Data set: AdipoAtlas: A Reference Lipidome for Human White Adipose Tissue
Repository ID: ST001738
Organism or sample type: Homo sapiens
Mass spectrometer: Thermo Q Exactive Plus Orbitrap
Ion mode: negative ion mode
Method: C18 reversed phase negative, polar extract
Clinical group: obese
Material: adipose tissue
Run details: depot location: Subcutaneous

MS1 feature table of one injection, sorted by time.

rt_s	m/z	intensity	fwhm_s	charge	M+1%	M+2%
1574	160.976	2.4e5	10	-	-	-
1574	249.964	1.8e5	352	-	-	-
1574	216.937	7.4e4	55	-	-	-
1574	578.869	4.0e5	159	1	12	-
1574	568.840	9.8e4	157	-	-	-
1574	379.931	4.2e4	48	-	-	-
1575	928.835	5.6e4	118	-	-	-
1577	115.921	3.4e5	61	-	-	-
1577	265.951	9.9e4	160	-	-	-
1577	205.014	4.9e4	37	-	-	-
1577	181.976	4.0e4	7	-	-	-
1577	624.861	3.8e4	123	-	-	-
1578	434.862	6.2e4	150	-	-	-
1579	918.806	4.3e4	74	-	-	-
1581	160.976	2.2e5	6	-	-	-
1581	638.824	4.5e4	108	-	-	-
1581	375.910	4.0e4	119	-	-	-
1582	112.983	5.1e4	4	-	-	-
1583	160.976	2.2e5	4	-	-	-
1583	662.830	4.7e4	62	-	-	-
1583	730.816	3.8e4	115	-	-	-
1584	420.900	6.1e4	160	-	-	-
1585	323.909	4.6e4	157	-	-	-
1586	160.976	2.2e5	3	-	-	-
1587	134.865	1.3e6	5	-	-	-
1588	595.859	3.7e4	35	-	-	-
1589	537.900	8.9e4	158	-	-	-
1589	181.976	4.7e4	27	-	-	-
1590	129.976	3.9e5	174	-	-	-
1590	526.855	7.6e4	159	-	-	-
1594	101.934	4.2e4	159	-	-	-
1594	160.976	2.2e5	2	-	-	-
1594	360.974	7.0e4	157	-	-	-
1595	170.944	1.3e5	353	-	-	-
1595	401.925	1.1e5	158	-	-	-
1595	292.987	6.7e4	308	-	-	-
1595	428.961	5.2e4	160	-	-	-
1596	160.976	2.1e5	4	-	-	-
1596	234.761	4.3e4	34	-	-	-
1597	390.881	3.9e4	163	-	-	-
